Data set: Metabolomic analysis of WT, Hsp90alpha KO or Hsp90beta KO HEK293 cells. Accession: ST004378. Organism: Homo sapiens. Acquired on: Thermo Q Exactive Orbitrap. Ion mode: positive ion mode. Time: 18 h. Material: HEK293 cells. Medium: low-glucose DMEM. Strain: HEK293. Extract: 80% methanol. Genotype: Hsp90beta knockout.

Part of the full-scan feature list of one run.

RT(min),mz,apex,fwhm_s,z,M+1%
8.64,263.061,3.8e4,25,-,-
8.64,514.166,3.8e4,6,-,-
8.64,370.160,3.3e4,6,-,-
8.67,182.032,2.0e5,173,-,-
8.67,182.088,1.7e5,15,-,-
8.67,104.110,9.6e4,5,-,-
8.67,291.640,8.4e4,14,-,-
8.67,146.122,7.2e4,13,-,-
8.67,552.126,5.2e4,11,-,-
8.67,327.080,4.9e4,25,-,-
8.67,162.090,3.9e4,14,-,-
8.67,270.144,3.6e4,7,-,-
8.67,179.064,3.6e4,76,-,-
8.67,158.081,3.4e4,75,-,-
8.67,626.139,3.3e4,10,-,-
8.67,199.180,3.2e4,70,-,-
8.67,603.146,3.1e4,12,-,-
8.67,165.047,3.0e4,16,-,-
8.69,223.107,2.8e5,15,1,13
8.69,582.175,1.2e5,9,1,29
8.69,204.063,1.1e5,11,-,-
8.69,208.075,1.1e5,36,-,-
8.69,302.081,7.5e4,20,-,-
8.69,442.128,7.5e4,9,-,-
8.69,242.052,7.0e4,42,-,-
8.69,592.119,6.6e4,15,-,-
8.69,581.164,6.5e4,12,-,-
8.69,445.145,6.2e4,15,-,-
8.69,461.122,5.6e4,12,-,-
8.69,257.124,5.1e4,15,-,-
8.69,156.113,4.9e4,56,-,-
8.69,173.128,4.7e4,27,-,-
8.69,91.054,4.5e4,14,-,-
8.69,227.042,3.1e4,17,-,-
8.69,151.087,3.0e4,77,-,-
8.71,401.101,1.9e5,14,1,20
8.71,321.075,1.6e5,19,1,20
8.71,119.049,1.6e5,15,-,-
8.71,532.177,1.2e5,11,-,-
8.71,423.083,1.0e5,16,-,-
8.71,548.155,9.3e4,10,-,-
8.71,164.070,9.2e4,15,-,-
8.71,566.197,7.4e4,12,1,60
8.71,118.065,6.4e4,12,-,-
8.71,554.159,5.3e4,12,-,-
8.71,385.136,4.7e4,9,-,-
8.71,604.156,4.6e4,10,-,-
8.71,107.049,4.2e4,15,-,-
8.71,267.071,4.2e4,11,-,-
8.71,98.975,3.7e4,44,-,-
8.71,145.133,3.6e4,22,-,-
8.71,228.232,3.6e4,60,-,-
8.71,576.141,3.4e4,12,-,-
8.71,426.150,3.2e4,7,-,-
8.71,141.102,3.1e4,67,-,-
8.71,172.169,2.9e4,58,-,-
8.71,134.060,2.8e4,34,-,-
8.73,305.098,1.7e5,21,1,23
8.73,183.078,1.5e5,15,-,-
8.73,250.051,1.5e5,15,-,-
8.73,395.080,1.0e5,17,-,-
8.73,351.103,1.0e5,14,-,-
8.73,139.018,9.0e4,33,-,-
8.73,124.024,7.2e4,47,-,-
8.73,137.060,7.0e4,14,-,-
8.73,183.061,6.8e4,47,-,-
8.73,570.137,6.8e4,11,-,-
8.73,107.070,6.0e4,85,-,-
8.73,400.091,4.2e4,10,-,-
8.73,496.123,3.4e4,15,-,-
8.73,159.157,3.3e4,77,-,-
8.73,224.088,3.2e4,32,-,-
8.73,240.065,3.2e4,46,-,-
8.73,337.070,3.1e4,11,-,-
8.73,552.080,3.0e4,12,-,-
8.73,160.076,2.8e4,11,-,-
8.73,146.154,2.7e4,42,-,-
8.75,227.064,2.4e5,10,-,-
8.75,361.059,1.6e5,14,-,-
8.75,146.081,1.6e5,19,-,-
8.75,199.001,1.1e5,56,-,-
8.75,182.092,1.1e5,26,-,-
8.75,199.039,8.8e4,48,-,-
8.75,373.085,8.1e4,17,-,-
8.75,442.179,7.4e4,45,-,-
8.75,180.044,6.1e4,31,-,-
8.75,366.070,5.5e4,15,-,-
8.75,123.100,5.3e4,150,-,-
8.75,200.996,4.6e4,25,-,-
8.75,264.071,4.5e4,20,-,-
8.75,547.144,4.5e4,12,-,-
8.75,227.069,4.5e4,34,-,-
8.75,182.068,4.3e4,6,-,-
8.75,542.120,3.7e4,11,-,-
8.75,182.026,3.5e4,29,-,-
8.75,155.118,3.3e4,17,-,-
8.75,428.163,3.0e4,17,-,-
8.75,236.113,2.9e4,60,-,-
8.75,564.114,2.8e4,7,-,-
8.77,140.002,3.5e5,158,-,-
